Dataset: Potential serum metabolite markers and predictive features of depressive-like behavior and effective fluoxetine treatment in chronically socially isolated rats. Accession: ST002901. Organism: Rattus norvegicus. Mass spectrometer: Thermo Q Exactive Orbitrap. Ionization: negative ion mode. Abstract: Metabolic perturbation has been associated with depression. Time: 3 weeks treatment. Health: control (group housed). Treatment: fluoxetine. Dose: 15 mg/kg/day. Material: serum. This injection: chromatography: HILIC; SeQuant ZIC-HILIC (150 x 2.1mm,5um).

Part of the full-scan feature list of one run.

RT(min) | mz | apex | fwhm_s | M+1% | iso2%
17.26 | 131.0838 | 3.1e5 | 16 | - | -
17.26 | 277.0126 | 8.2e4 | 16 | - | -
17.26 | 186.0463 | 2.3e4 | 69 | - | -
17.26 | 171.9873 | 1.6e4 | 43 | - | -
17.26 | 142.9829 | 8.4e3 | 46 | - | -
17.26 | 201.0582 | 7.0e3 | 36 | - | -
17.32 | 157.0128 | 3.0e5 | 211 | 5 | -
17.32 | 201.0387 | 2.5e5 | 36 | - | -
17.32 | 233.1508 | 1.2e5 | 13 | - | -
17.32 | 187.0427 | 8.6e4 | 155 | - | -
17.32 | 92.9285 | 3.7e4 | 333 | - | -
17.32 | 121.9453 | 2.7e4 | 356 | - | -
17.32 | 94.9258 | 2.3e4 | 56 | - | -
17.32 | 114.9912 | 1.6e4 | 215 | - | -
17.32 | 204.0485 | 1.1e4 | 43 | - | -
17.32 | 140.0113 | 9.2e3 | 63 | - | -
17.32 | 306.9190 | 9.1e3 | 30 | - | -
17.37 | 89.0475 | 7.7e4 | 46 | - | -
17.37 | 148.9810 | 1.9e4 | 198 | - | -
17.37 | 187.0087 | 1.5e4 | 56 | - | -
17.43 | 174.0028 | 3.5e5 | 188 | 4 | -
17.48 | 120.9025 | 6.5e4 | 66 | - | -
17.48 | 129.0400 | 8.2e3 | 46 | - | -
17.54 | 352.8535 | 1.3e4 | 43 | - | -
17.59 | 89.0474 | 7.2e4 | 20 | - | -
17.59 | 72.9932 | 2.6e4 | 20 | - | -
17.65 | 71.0139 | 1.1e5 | 43 | - | -
17.65 | 96.9704 | 4.4e4 | 244 | - | -
17.65 | 68.9958 | 8.5e3 | 53 | - | -
17.65 | 118.0173 | 6.8e3 | 37 | - | -
17.71 | 132.8693 | 3.5e5 | 27 | - | -
17.71 | 161.0942 | 7.3e4 | 17 | - | -
17.71 | 146.9842 | 5.0e4 | 346 | - | -
17.71 | 89.0478 | 4.0e4 | 13 | - | -
17.71 | 217.0301 | 1.2e4 | 60 | - | -
17.71 | 404.9999 | 9.2e3 | 33 | - | -
17.71 | 177.0129 | 8.4e3 | 40 | - | -
17.76 | 242.0522 | 2.7e4 | 76 | - | -
17.76 | 229.9373 | 8.4e3 | 188 | - | -
17.76 | 114.9354 | 7.4e3 | 27 | - | -
17.76 | 180.9246 | 7.1e3 | 23 | - | -
17.82 | 91.0293 | 2.5e5 | 36 | - | -
17.82 | 116.9085 | 2.0e5 | 83 | - | -
17.82 | 86.0002 | 1.4e5 | 40 | - | -
17.82 | 215.0334 | 2.7e4 | 96 | - | -
17.82 | 197.9638 | 1.8e4 | 188 | - | -
17.82 | 186.9348 | 8.6e3 | 37 | - | -
17.82 | 129.9609 | 8.5e3 | 53 | - | -
17.82 | 176.9259 | 7.5e3 | 20 | - | -
17.87 | 132.8691 | 4.2e5 | 30 | - | -
17.87 | 75.0090 | 3.5e5 | 56 | - | -
17.87 | 101.0254 | 3.2e5 | 76 | - | -
17.87 | 136.8643 | 1.5e5 | 508 | - | -
17.87 | 293.1354 | 1.8e4 | 23 | - | -
17.87 | 77.0157 | 1.2e4 | 60 | - | -
17.87 | 103.9531 | 1.0e4 | 139 | - | -
17.87 | 199.8873 | 8.5e3 | 56 | - | -
17.87 | 141.0570 | 7.3e3 | 40 | - | -
17.87 | 186.9545 | 6.9e3 | 106 | - | -
17.87 | 161.0273 | 6.8e3 | 109 | - | -
17.93 | 224.9998 | 3.1e4 | 185 | - | -
17.93 | 326.9032 | 1.1e4 | 33 | - | -
17.93 | 94.0053 | 1.1e4 | 96 | - | -
17.93 | 272.0889 | 9.4e3 | 40 | - | -
17.93 | 123.0100 | 7.0e3 | 63 | - | -
18.04 | 89.0472 | 7.7e4 | 56 | - | -
18.04 | 89.0340 | 4.9e4 | 56 | - | -
18.04 | 80.9173 | 8.5e3 | 73 | - | -
18.04 | 126.9395 | 8.1e3 | 53 | - | -
18.04 | 141.9137 | 7.3e3 | 23 | - | -
18.09 | 120.9025 | 7.1e4 | 53 | - | -
18.09 | 187.1096 | 6.1e4 | 13 | - | -
18.09 | 375.1383 | 4.3e4 | 17 | - | -
18.09 | 129.0206 | 2.8e4 | 33 | - | -
18.09 | 172.0989 | 1.3e4 | 96 | - | -
18.09 | 443.1260 | 1.0e4 | 23 | - | -
18.09 | 306.9993 | 1.0e4 | 40 | - | -
18.09 | 127.0042 | 7.9e3 | 50 | - | -
18.15 | 89.0036 | 4.4e4 | 20 | - | -
18.15 | 315.1650 | 2.2e4 | 13 | - | -
18.20 | 128.0543 | 1.0e4 | 333 | - | -
18.20 | 215.0104 | 7.5e3 | 43 | - | -
18.20 | 199.0271 | 7.3e3 | 26 | - | -
18.26 | 89.0021 | 6.5e4 | 20 | - | -
18.26 | 89.0158 | 5.1e4 | 60 | - | -
18.26 | 186.9236 | 7.5e3 | 86 | - | -
18.31 | 73.9707 | 9.6e4 | 405 | - | -
18.37 | 316.9476 | 2.0e4 | 152 | - | -
18.37 | 164.8919 | 1.1e4 | 119 | - | -
18.37 | 384.9352 | 1.1e4 | 178 | - | -
18.37 | 174.8658 | 7.4e3 | 36 | - | -
18.42 | 269.0253 | 1.4e4 | 159 | - | -
18.42 | 169.0879 | 9.0e3 | 208 | - | -
18.48 | 129.0570 | 4.3e5 | 109 | - | -
18.48 | 126.9372 | 4.1e5 | 139 | - | -
18.48 | 128.9343 | 2.8e5 | 194 | - | -
18.48 | 116.9085 | 2.5e5 | 40 | - | -
18.48 | 118.9054 | 2.1e5 | 33 | - | -
18.48 | 71.0139 | 1.0e5 | 17 | 5 | -
18.48 | 162.8950 | 3.6e4 | 165 | - | -
18.48 | 203.9372 | 2.9e4 | 293 | - | -
18.48 | 233.1549 | 1.3e4 | 60 | - | -
18.48 | 121.0723 | 1.2e4 | 106 | - | -
18.48 | 94.9816 | 8.1e3 | 27 | - | -
18.48 | 245.8748 | 7.6e3 | 43 | - | -
18.48 | 233.9305 | 7.0e3 | 36 | - | -
18.48 | 173.1192 | 6.9e3 | 23 | - | -
18.59 | 160.8430 | 3.6e5 | 109 | - | -
18.59 | 337.0128 | 1.3e4 | 73 | - | -
18.59 | 157.0879 | 1.2e4 | 73 | - | -
18.59 | 142.9543 | 6.8e3 | 46 | - | -
18.64 | 155.8753 | 1.4e5 | 185 | - | -
18.64 | 129.0206 | 2.9e4 | 233 | - | -
18.64 | 146.0258 | 6.8e3 | 92 | - | -
18.70 | 71.0139 | 1.0e5 | 16 | - | -
18.70 | 89.0031 | 7.1e4 | 10 | - | -
18.70 | 91.0029 | 4.4e4 | 132 | - | -
18.70 | 89.0345 | 4.2e4 | 49 | - | -
18.70 | 77.0156 | 1.2e4 | 27 | - | -
18.70 | 170.9452 | 1.0e4 | 73 | - | -
18.70 | 214.8805 | 8.6e3 | 119 | - | -
18.70 | 163.8406 | 8.1e3 | 83 | - | -
18.70 | 130.9588 | 7.1e3 | 132 | - | -
18.76 | 129.0400 | 7.8e3 | 56 | - | -
18.76 | 185.8664 | 7.2e3 | 33 | - | -
18.81 | 126.0208 | 3.5e4 | 33 | - | -
18.81 | 124.0416 | 2.0e4 | 69 | - | -
18.81 | 326.9032 | 1.2e4 | 96 | - | -
18.81 | 118.0173 | 9.3e3 | 33 | - | -
18.81 | 74.0249 | 9.2e3 | 221 | - | -
18.81 | 112.0054 | 8.4e3 | 59 | - | -
18.81 | 247.8716 | 7.5e3 | 106 | - | -
18.81 | 68.9957 | 7.3e3 | 187 | - | -
18.81 | 278.9809 | 7.1e3 | 116 | - | -
18.86 | 101.0254 | 3.0e5 | 33 | - | -
18.86 | 89.0026 | 9.0e4 | 40 | - | -
18.86 | 324.9238 | 1.8e4 | 145 | - | -
18.86 | 292.9866 | 1.7e4 | 162 | - | -
18.86 | 218.9636 | 8.6e3 | 23 | - | -
18.86 | 118.9675 | 8.0e3 | 26 | - | -
18.92 | 75.0090 | 3.6e5 | 46 | - | -
18.92 | 72.9932 | 2.6e4 | 119 | - | -
18.92 | 102.0206 | 2.0e4 | 39 | - | -
18.92 | 302.9418 | 1.4e4 | 89 | - | -
18.92 | 256.9367 | 1.4e4 | 89 | - | -
18.92 | 77.0153 | 1.0e4 | 20 | - | -
18.92 | 360.9740 | 1.0e4 | 162 | - | -
18.92 | 160.0227 | 7.0e3 | 26 | - | -
18.97 | 73.0296 | 2.3e4 | 379 | - | -
18.97 | 346.9680 | 8.8e3 | 139 | - | -
18.97 | 405.0000 | 8.3e3 | 73 | - | -
18.97 | 394.8904 | 7.1e3 | 106 | - | -
19.03 | 88.0413 | 8.2e3 | 129 | - | -
19.08 | 116.9084 | 2.5e5 | 39 | - | -
19.08 | 86.0002 | 1.5e5 | 63 | - | -
19.08 | 238.9497 | 1.4e4 | 30 | - | -
19.08 | 306.9190 | 9.4e3 | 76 | - | -
19.08 | 221.0306 | 7.4e3 | 115 | - | -
19.14 | 91.0292 | 2.6e5 | 43 | - | -
19.14 | 89.0344 | 4.9e4 | 33 | - | -
19.14 | 315.2036 | 1.5e4 | 16 | - | -
19.14 | 136.0415 | 1.5e4 | 442 | - | -
19.19 | 71.0139 | 1.0e5 | 76 | - | -
19.19 | 248.9605 | 3.0e4 | 195 | - | -
19.19 | 121.0420 | 1.1e4 | 257 | - | -
19.19 | 186.0237 | 8.6e3 | 30 | - | -
19.19 | 166.0518 | 6.9e3 | 102 | - | -
19.25 | 118.9054 | 2.5e5 | 66 | - | -
19.25 | 89.0470 | 8.1e4 | 33 | - | -
19.25 | 130.9312 | 5.4e4 | 564 | - | -
19.25 | 77.0154 | 1.0e4 | 33 | - | -
19.25 | 129.9609 | 7.2e3 | 112 | - | -
19.30 | 89.0372 | 2.1e4 | 39 | - | -
19.30 | 249.9419 | 8.6e3 | 66 | - | -
19.30 | 236.1055 | 8.4e3 | 72 | - | -
19.36 | 84.9436 | 1.6e4 | 198 | - | -
19.36 | 332.9788 | 7.2e3 | 69 | - | -
19.41 | 75.0090 | 3.5e5 | 33 | - | -
19.41 | 115.0413 | 1.0e5 | 128 | - | -
19.41 | 232.9756 | 2.3e4 | 142 | - | -
19.41 | 78.9594 | 8.6e3 | 95 | - | -
19.47 | 149.0254 | 1.3e4 | 201 | - | -
19.47 | 215.0104 | 8.9e3 | 135 | - | -
19.47 | 127.0038 | 7.1e3 | 53 | - | -
19.52 | 129.0319 | 1.4e4 | 474 | - | -
19.52 | 300.9626 | 1.2e4 | 106 | - | -
19.52 | 240.9111 | 1.1e4 | 293 | - | -
19.52 | 238.9319 | 1.1e4 | 198 | - | -
19.52 | 152.0363 | 8.8e3 | 191 | - | -
19.52 | 125.0369 | 7.4e3 | 56 | - | -
19.58 | 207.9317 | 1.6e4 | 30 | - | -
19.58 | 89.0425 | 1.3e4 | 63 | - | -
19.58 | 368.9500 | 9.6e3 | 109 | - | -
19.58 | 233.9307 | 9.0e3 | 53 | - | -
19.63 | 235.9264 | 7.4e4 | 66 | - | -
19.63 | 89.0018 | 4.9e4 | 16 | - | -
19.63 | 143.0360 | 2.8e4 | 207 | - | -
19.63 | 118.0173 | 7.1e3 | 69 | - | -
19.69 | 132.8693 | 3.4e5 | 26 | - | -
19.69 | 163.0410 | 8.1e3 | 175 | - | -
